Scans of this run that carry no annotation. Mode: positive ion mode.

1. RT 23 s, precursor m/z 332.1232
(105.0351 22)
(119.0180 16)
(140.0228 18)
(149.0274 14)
(149.0597 100)
(152.0713 28)
(184.0484 17)
(205.0549 25)
(228.0747 20)
(265.0615 15)

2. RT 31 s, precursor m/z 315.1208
(93.0348 14)
(105.0342 49)
(111.0432 17)
(137.0229 15)
(149.0606 100)
(155.0342 50)
(213.0536 15)
(241.0499 25)
(269.0436 23)
(297.0393 24)

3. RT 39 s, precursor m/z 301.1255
(97.0280 5)
(107.0488 15)
(123.0433 9)
(137.0237 30)
(301.1260 100)

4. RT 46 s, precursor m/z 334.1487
(105.0349 24)
(107.0482 8)
(137.0211 14)
(137.0603 35)
(149.0594 100)
(150.0654 12)
(187.0433 11)
(241.0474 9)
(269.0446 19)
(297.0378 17)

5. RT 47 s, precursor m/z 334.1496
(105.0345 21)
(137.0264 9)
(137.0591 27)
(149.0594 100)
(150.0638 13)
(163.0400 11)
(187.0412 13)
(247.0121 8)
(269.0456 11)
(297.0396 15)

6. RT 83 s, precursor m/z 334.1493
(105.0337 21)
(122.0376 5)
(137.0584 65)
(149.0593 100)
(150.0634 10)

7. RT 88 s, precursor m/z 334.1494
(105.0338 21)
(137.0602 68)
(138.0635 5)
(149.0599 100)
(150.0627 14)

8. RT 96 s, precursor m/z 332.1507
(105.0361 29)
(106.0366 5)
(149.0594 100)
(150.0616 13)
(305.0946 5)

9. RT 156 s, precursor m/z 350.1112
(107.0504 5)
(119.0498 10)
(123.0442 5)
(143.0002 5)
(151.0766 100)
(152.0806 6)
(194.0537 9)
(219.0189 7)
(243.0553 7)
(285.0700 5)

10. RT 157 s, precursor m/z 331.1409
(105.0354 18)
(149.0597 100)
(150.0647 13)
(151.0744 21)
(157.0643 11)
(163.0771 10)
(165.0892 13)
(175.0778 11)
(189.0903 10)
(217.0897 9)

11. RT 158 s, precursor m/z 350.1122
(85.0280 8)
(91.0553 6)
(119.0462 8)
(136.0516 5)
(151.0757 100)
(152.0785 14)
(153.1308 4)
(194.0511 12)
(237.0271 4)
(243.0530 6)

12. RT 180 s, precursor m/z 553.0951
(139.0404 8)
(163.0380 15)
(185.0220 33)
(203.0293 7)
(221.0426 37)
(373.0533 13)
(383.0745 100)
(384.0783 21)
(435.0587 7)
(553.0925 65)

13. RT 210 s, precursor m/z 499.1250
(95.0486 10)
(107.0495 100)
(123.0438 21)
(127.0385 10)
(130.0856 13)
(147.0455 10)
(269.0467 16)
(274.1299 19)
(287.0548 11)
(297.0388 31)

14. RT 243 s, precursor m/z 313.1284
(105.0334 30)
(111.0812 12)
(139.0750 16)
(149.0596 100)
(150.0637 9)
(219.0770 7)
(228.9988 8)
(247.0127 23)
(251.1049 7)
(255.0658 11)

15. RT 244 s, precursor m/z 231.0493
(107.0492 22)
(115.0557 13)
(153.0696 34)
(155.0841 24)
(156.0880 9)
(165.0703 100)
(166.0756 12)
(183.0804 59)
(184.0858 9)
(193.0718 12)

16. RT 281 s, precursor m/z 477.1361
(107.0487 9)
(133.1005 7)
(163.0400 11)
(289.0534 100)
(290.0547 6)
(311.1111 10)
(355.0990 10)
(433.1469 9)
(435.1960 10)
(477.1367 18)

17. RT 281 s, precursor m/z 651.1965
(285.0754 100)
(286.0792 13)
(337.1052 16)
(338.1070 5)

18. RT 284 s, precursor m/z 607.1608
(153.0198 32)
(171.0308 6)
(177.0543 10)
(179.0347 5)
(289.2532 5)
(301.0703 77)
(302.0745 15)
(303.0867 100)
(304.0907 9)
(307.2601 8)

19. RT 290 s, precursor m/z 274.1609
(119.0496 10)
(123.0446 4)
(147.0443 38)
(148.0472 4)
(153.0184 100)
(154.0227 7)

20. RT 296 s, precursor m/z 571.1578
(107.0487 18)
(129.0316 100)
(130.0349 7)
(147.0426 6)
(163.0406 6)
(191.0321 29)
(209.0420 6)
(297.0739 58)
(298.0769 9)
(349.0605 8)

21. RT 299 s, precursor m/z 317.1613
(98.9758 24)
(105.0346 34)
(116.9858 18)
(135.0431 16)
(149.0600 100)
(150.0643 20)
(158.9978 31)
(163.0384 75)
(177.0062 28)
(191.0226 17)

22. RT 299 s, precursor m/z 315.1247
(98.9754 7)
(105.0339 28)
(116.9859 8)
(135.0433 31)
(145.0273 11)
(149.0598 53)
(158.9960 9)
(163.0387 100)
(177.0067 11)
(191.0228 7)

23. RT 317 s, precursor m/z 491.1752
(93.0585 10)
(107.0503 100)
(108.0484 16)
(198.0912 59)
(199.0984 54)
(204.0428 39)
(214.0850 29)
(304.1318 51)
(305.1374 31)
(491.1762 44)

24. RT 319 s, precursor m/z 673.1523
(135.0434 7)
(163.0383 100)
(164.0428 10)
(267.0602 7)
(285.0760 6)
(295.0580 14)
(313.0688 17)
(314.0714 7)
(365.0671 10)
(493.1104 17)

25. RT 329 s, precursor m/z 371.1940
(198.0146 6)
(199.0750 6)
(213.0386 6)
(270.0851 14)
(331.0823 6)
(342.0746 59)
(345.0610 100)
(359.0779 16)
(360.0862 27)
(371.1987 9)

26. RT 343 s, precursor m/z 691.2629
(502.1867 13)
(503.1936 12)
(530.1798 14)
(555.1885 17)
(630.2285 25)
(631.2374 24)
(648.2430 34)
(649.2507 65)
(650.2507 29)
(691.2612 100)

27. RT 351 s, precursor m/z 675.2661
(556.1974 55)
(557.1982 41)
(587.2100 10)
(629.2275 100)
(630.2288 47)
(631.2278 19)
(632.2486 61)
(633.2522 43)
(634.2567 30)
(675.2697 79)

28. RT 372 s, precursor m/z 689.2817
(622.0357 2)
(630.2520 2)
(657.2582 6)
(658.2617 12)
(659.2641 8)
(660.2758 3)
(671.2697 7)
(672.2795 4)
(673.2796 3)
(689.2829 100)

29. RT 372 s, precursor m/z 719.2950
(295.0578 5)
(513.1740 4)
(673.2509 5)
(674.2579 8)
(675.2504 4)
(701.2863 8)
(719.2928 100)

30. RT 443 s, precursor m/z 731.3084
(549.2494 23)
(550.2514 8)
(590.2529 20)
(591.2665 7)
(606.2513 9)
(607.2568 18)
(608.2626 72)
(609.2668 38)
(729.2908 37)
(731.3055 100)

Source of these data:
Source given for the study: food metagenome
Mass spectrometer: maXis
Study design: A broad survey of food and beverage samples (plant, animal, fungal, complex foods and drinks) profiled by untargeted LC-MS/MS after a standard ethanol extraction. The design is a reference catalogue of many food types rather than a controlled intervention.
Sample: food category: food_source_plant; extract: ethanol-water (19:1); setting: solid material, frozen; method: C18 reverse phase UHPLC, ESI positive, Bruker maXis impact HD; material: Marjoram
Title: GFOP - Food - Beverage - Data set 1
Accession: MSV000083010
